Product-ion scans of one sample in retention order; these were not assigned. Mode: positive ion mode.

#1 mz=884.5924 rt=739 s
884.594/100;
713.441/32;
133.086/22;
277.212/15;
89.058/14;
177.128/10;
714.442/7;
867.576/7;
149.095/6;
445.368/5;
882.581/5;
817.454/5;
437.235/4;
574.309/4;
582.387/4;
655.382/4;
715.442/4;
270.252/4

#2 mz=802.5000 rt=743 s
802.500/100;
798.555/15;
215.091/6;
799.548/6;
199.090/6;
278.216/6;
669.416/4;
233.189/4;
155.068/4;
277.208/4;
800.539/4;
347.169/4;
262.102/3;
375.192/3;
603.502/3;
435.211/3;
781.517/3;
244.121/3

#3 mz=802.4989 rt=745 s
802.499/100;
799.544/5;
567.302/5;
375.197/4;
523.275/4;
798.565/4;
669.418/4;
171.067/4;
463.260/4;
155.068/3;
391.189/3;
507.271/3;
311.289/3;
435.237/3;
729.396/3;
216.093/3;
193.133/3;
800.493/3

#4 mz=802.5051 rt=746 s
802.501/100;
567.300/6;
798.556/6;
199.096/5;
798.510/5;
551.314/5;
729.423/4;
595.315/4;
523.278/4;
799.570/4;
435.225/4;
375.203/3;
781.517/3;
800.548/3;
669.413/3;
171.065/3;
799.516/3;
287.140/3

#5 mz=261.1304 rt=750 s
261.131/100;
115.964/11;
164.117/10

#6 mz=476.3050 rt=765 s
476.312/100;
411.227/87;
133.086/74;
121.066/73;
209.116/64;
233.194/57;
147.079/50;
363.191/43;
304.249/39;
89.059/38;
122.079/38;
165.097/38;
287.159/38;
467.286/38;
412.247/35;
321.251/34;
188.107/32;
243.147/32

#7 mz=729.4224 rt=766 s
729.424/100;
727.424/33;
438.243/10;
299.221/9;
391.915/9;
726.304/9;
147.079/9;
283.260/8;
346.786/8;
669.409/8;
393.837/7;
525.277/7;
290.832/6;
385.215/6;
670.395/6;
362.738/6;
568.011/6;
725.515/6

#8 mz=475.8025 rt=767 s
475.802/100;
459.273/91;
80.948/73;
411.232/71;
82.945/66;
409.252/62;
113.133/55;
467.785/55;
121.066/54;
166.092/48;
233.190/48;
465.312/48;
464.814/45;
408.753/44;
467.294/42;
277.219/40;
321.239/40;
133.086/37

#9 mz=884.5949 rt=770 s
884.592/100;
713.444/30;
277.217/23;
233.191/17;
714.434/17;
89.058/15;
133.084/11;
867.584/7;
234.207/7;
882.590/7;
757.462/5;
135.086/5;
167.105/5;
542.829/5;
131.072/4;
452.826/4;
714.299/4;
222.012/4

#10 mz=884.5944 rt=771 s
884.593/100;
713.443/31;
714.451/22;
277.215/13;
177.113/12;
133.086/11;
89.062/9;
133.103/8;
117.094/8;
867.530/7;
278.219/7;
233.189/7;
714.504/7;
234.196/7;
119.077/5;
127.035/5;
231.179/5;
357.865/5

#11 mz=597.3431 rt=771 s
597.345/100;
595.349/12;
196.978/3;
132.985/3;
89.061/3;
438.918/3;
208.911/2;
147.080/2;
184.888/2;
329.157/2;
403.760/2;
550.945/2;
345.148/2;
577.353/2;
331.181/2;
590.890/1

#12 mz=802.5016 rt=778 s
802.499/100;
551.306/7;
287.146/7;
799.549/7;
798.553/7;
121.062/6;
730.418/6;
669.414/6;
331.177/5;
375.208/5;
243.120/4;
567.295/4;
419.215/4;
782.512/4;
271.150/4;
117.088/3;
311.299/3;
414.770/3

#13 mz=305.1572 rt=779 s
305.157/100;
303.139/15;
158.069/7;
264.970/6;
91.052/5;
80.942/4

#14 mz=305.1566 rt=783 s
305.154/100;
303.142/20;
178.975/8;
80.949/7;
82.946/5;
140.077/3

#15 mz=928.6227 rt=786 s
757.472/100;
928.619/59;
758.470/31;
233.186/14;
625.385/11;
277.214/10;
757.401/9;
759.482/9;
408.939/8;
259.204/7;
815.429/7;
525.284/6;
89.060/6;
117.089/6;
157.111/6;
490.828/6;
669.416/6;
699.379/6

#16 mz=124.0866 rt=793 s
124.087/100;
123.959/31

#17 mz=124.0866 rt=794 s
124.086/100;
123.964/26;
123.089/10;
124.047/8

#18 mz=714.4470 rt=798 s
714.449/100;
711.498/5;
710.494/4;
641.350/2;
463.251/2;
479.250/2;
199.093/1;
243.120/1

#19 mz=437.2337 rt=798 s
437.234/100;
434.255/14;
435.268/11;
435.228/10;
199.093/8;
421.208/6;
434.720/6;
186.893/5;
277.238/4;
423.341/4;
305.085/4;
190.903/4;
273.076/4;
434.760/3;
184.886/3;
186.998/3;
389.864/3;
435.308/3

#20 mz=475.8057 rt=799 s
133.087/100;
464.806/75;
89.060/73;
411.232/63;
475.804/45;
221.137/42;
473.330/41;
467.307/35;
166.088/32;
235.188/32;
468.294/29;
292.160/25;
371.089/25;
225.122/24;
236.996/24;
465.267/24;
365.170/23;
315.216/22

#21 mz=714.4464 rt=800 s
714.447/100;
287.147/4;
171.065/3;
199.091/3;
463.249/3;
391.192/3;
375.198/3;
243.121/3;
303.142/3;
641.350/3;
271.147/2;
710.489/2;
288.146/2;
331.173/2;
581.376/2;
712.567/2;
278.219/2;
177.113/1

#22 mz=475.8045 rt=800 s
408.746/100;
459.280/96;
133.088/85;
233.190/77;
411.230/73;
473.322/58;
475.799/57;
467.284/54;
165.090/50;
468.279/49;
277.217/48;
409.758/48;
151.020/45;
451.224/44;
89.056/43;
465.320/43;
411.724/39;
464.811/38

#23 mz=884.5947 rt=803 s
884.594/100;
713.439/83;
714.449/35;
277.216/31;
715.444/16;
133.083/15;
233.185/15;
87.038/11;
121.062/8;
463.268/8;
215.085/7;
757.459/7;
632.863/6;
165.093/6;
567.155/6;
173.100/6;
268.123/6;
287.150/6

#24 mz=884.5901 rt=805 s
713.444/100;
884.594/76;
714.451/60;
277.216/22;
233.191/13;
715.448/13;
89.057/12;
289.151/9;
757.465/7;
867.557/7;
90.979/6;
219.119/6;
324.876/6;
177.126/6;
551.322/6;
391.285/6;
713.518/6;
259.214/5

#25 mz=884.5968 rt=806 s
884.596/100;
713.448/59;
714.448/31;
233.192/21;
133.085/15;
277.216/9;
715.460/8;
87.043/7;
177.117/7;
757.481/7;
278.216/6;
89.058/6;
133.107/6;
331.165/6;
275.246/5;
226.957/5;
115.058/4;
463.249/4

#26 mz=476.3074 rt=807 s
89.059/100;
467.293/93;
465.319/77;
476.314/66;
276.159/56;
132.072/46;
326.706/46;
411.229/46;
155.102/43;
233.190/43;
144.079/40;
407.212/40;
165.094/39;
367.767/38;
323.740/37;
474.362/34;
210.117/33;
408.757/33

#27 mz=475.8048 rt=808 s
113.134/100;
121.063/94;
177.118/62;
133.086/54;
475.807/52;
233.186/51;
254.151/48;
89.057/41;
411.231/40;
306.828/39;
293.199/37;
131.070/34;
165.092/32;
467.270/27;
467.792/27;
169.118/25;
331.178/25;
464.821/25

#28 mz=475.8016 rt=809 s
411.229/100;
133.083/73;
89.059/62;
475.800/61;
209.128/38;
474.285/33;
121.061/32;
464.813/31;
411.720/28;
221.139/28;
473.342/25;
277.206/23;
387.721/22;
408.748/22;
405.261/21;
459.273/21;
467.847/21;
113.138/20

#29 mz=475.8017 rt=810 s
89.059/100;
233.189/84;
133.083/75;
467.302/75;
467.775/57;
87.039/53;
407.209/51;
168.109/50;
188.096/50;
363.171/49;
107.070/47;
459.262/47;
464.812/43;
411.730/41;
254.130/38;
299.168/37;
315.187/37;
411.088/35

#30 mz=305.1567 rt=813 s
305.155/100;
303.142/32

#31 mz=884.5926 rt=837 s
884.590/100;
713.443/54;
133.086/21;
89.059/20;
714.441/20;
277.219/17;
121.064/12;
817.448/11;
233.196/11;
581.345/9;
129.069/8;
551.299/8;
757.475/8;
87.041/8;
295.092/7;
271.152/7;
331.171/7;
641.352/7

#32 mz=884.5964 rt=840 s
884.592/100;
713.438/67;
714.449/31;
233.186/23;
277.217/19;
133.081/16;
177.114/14;
311.293/13;
149.101/12;
89.060/11;
121.063/11;
479.231/11;
757.472/11;
507.280/11;
209.113/10;
815.498/9;
867.593/9;
145.904/9

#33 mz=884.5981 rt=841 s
884.594/100;
713.439/34;
233.188/29;
714.456/22;
133.097/17;
89.057/15;
867.575/14;
715.466/12;
277.208/11;
714.521/11;
234.194/11;
359.183/9;
757.469/9;
191.112/9;
118.093/8;
241.163/8;
801.490/8;
561.843/7

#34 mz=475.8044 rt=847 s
467.292/100;
475.807/90;
464.816/53;
89.059/52;
411.230/51;
449.282/41;
473.340/38;
459.278/35;
221.138/29;
408.750/26;
348.233/24;
121.065/23;
444.333/23;
467.794/22;
465.307/22;
133.083/20;
254.138/20;
210.120/20

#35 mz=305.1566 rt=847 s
305.156/100;
303.137/13;
203.122/8;
303.166/6;
212.264/4;
171.101/4;
80.945/3

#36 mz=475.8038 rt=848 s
475.801/100;
467.289/61;
89.061/55;
411.726/39;
133.087/34;
277.215/31;
459.266/30;
254.144/28;
292.144/24;
174.133/24;
443.006/24;
166.090/21;
331.175/21;
387.245/21;
474.296/19;
287.172/18;
350.152/18;
451.231/18

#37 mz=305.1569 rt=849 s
305.155/100;
303.140/15;
91.055/7;
212.244/7;
303.100/5;
129.941/5;
138.904/5

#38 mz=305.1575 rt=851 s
305.158/100;
303.105/7;
303.135/6;
243.189/3;
236.991/2

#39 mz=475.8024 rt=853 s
475.795/100;
411.227/89;
133.083/62;
467.284/56;
464.801/48;
407.201/43;
89.060/41;
277.233/29;
287.155/29;
277.194/26;
473.324/25;
200.955/25;
232.129/22;
124.081/21;
465.438/21;
395.308/21;
133.103/20;
166.076/20

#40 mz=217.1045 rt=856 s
217.105/100;
80.946/43;
87.978/14;
179.091/9;
173.986/8;
133.045/7;
158.961/7

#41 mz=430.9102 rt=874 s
226.950/100;
158.962/32;
133.090/22;
415.253/19;
90.977/19;
367.201/17;
428.234/12;
210.115/9;
155.068/9;
233.196/8;
408.208/8;
416.276/8;
362.945/8;
177.086/7;
429.236/7;
229.105/6;
364.806/6;
429.337/6

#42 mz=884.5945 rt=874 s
884.596/100;
133.084/18;
233.188/18;
277.214/17;
226.956/11;
867.567/9;
177.114/7;
757.467/6;
868.570/6;
165.090/5;
90.976/5;
488.880/5;
329.232/4;
279.168/4;
131.067/4;
121.061/4;
234.191/4;
175.101/4

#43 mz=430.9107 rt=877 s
226.950/100;
415.243/24;
90.976/15;
158.962/13;
91.979/12;
241.110/11;
405.264/9;
294.942/8;
133.083/7;
221.107/7;
175.111/7;
304.234/7;
89.058/7;
171.064/7;
346.246/7;
272.160/6;
312.286/6;
362.932/6

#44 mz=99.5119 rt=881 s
97.008/100;
99.510/69;
98.007/27;
88.003/21;
88.503/8

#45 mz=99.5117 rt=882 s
97.010/100;
87.002/63;
88.004/59;
96.008/57;
98.008/48;
90.947/35;
88.117/34;
74.935/24;
80.940/20;
89.951/13

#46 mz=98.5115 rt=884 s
87.005/100;
96.009/75;
97.011/19;
86.006/18;
90.993/8;
95.003/6;
95.031/6;
89.949/5;
88.006/3

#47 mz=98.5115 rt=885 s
96.008/100;
87.003/83;
86.004/31;
90.947/14;
97.003/9;
95.011/6;
88.000/5

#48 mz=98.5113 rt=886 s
96.009/100;
87.003/69;
86.007/19;
77.998/15;
88.949/10;
95.988/9;
90.945/7

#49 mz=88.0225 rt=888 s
76.999/100;
86.006/87

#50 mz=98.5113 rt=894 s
87.004/100;
96.009/98;
90.946/10;
97.008/10;
86.004/9;
77.998/8;
95.013/4

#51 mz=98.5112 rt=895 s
87.003/100;
96.008/75;
86.007/6;
97.006/5;
87.113/4;
82.994/3;
88.951/3;
95.006/2;
90.950/2

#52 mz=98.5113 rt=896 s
87.003/100;
96.008/55;
95.010/9;
86.006/9;
77.999/7;
90.946/5;
88.021/5;
77.000/4;
88.953/4;
97.010/4;
96.108/3;
88.005/2;
81.997/2

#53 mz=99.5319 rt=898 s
87.003/100;
96.008/36;
77.998/6;
97.009/5;
88.005/4;
90.950/4;
95.012/3;
79.995/1;
98.009/1;
82.996/1;
85.999/1;
91.000/1

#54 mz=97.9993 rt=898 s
87.003/100;
96.009/43;
88.004/7;
77.997/5;
87.078/5;
90.949/5;
76.025/4;
88.954/4

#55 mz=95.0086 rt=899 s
87.004/100;
86.006/15;
77.999/11;
95.010/10;
88.005/4;
88.022/2;
90.005/2;
84.012/2;
79.997/2;
88.999/2;
77.001/2;
86.929/2;
86.941/2;
74.942/1

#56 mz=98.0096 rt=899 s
87.003/100;
96.008/42;
90.946/9;
78.000/7;
86.005/7;
81.935/3

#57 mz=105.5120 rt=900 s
87.004/100;
96.009/32;
97.010/21;
77.999/21;
88.004/12;
95.011/11;
98.008/11;
99.010/5;
95.920/4;
95.982/4;
76.999/3;
86.003/3;
84.934/3;
90.000/3;
96.130/2;
90.949/2;
93.015/2

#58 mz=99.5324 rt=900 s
87.003/100;
90.947/29;
96.010/24;
88.021/10;
95.961/7;
97.010/6

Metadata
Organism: Citrus sinensis
Acquired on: maXis 4G
Extract: ethanol (100%)
Material: leaf
Dataset: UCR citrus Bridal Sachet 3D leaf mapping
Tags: citrus, orange, HLB, greening, leaf
Accession: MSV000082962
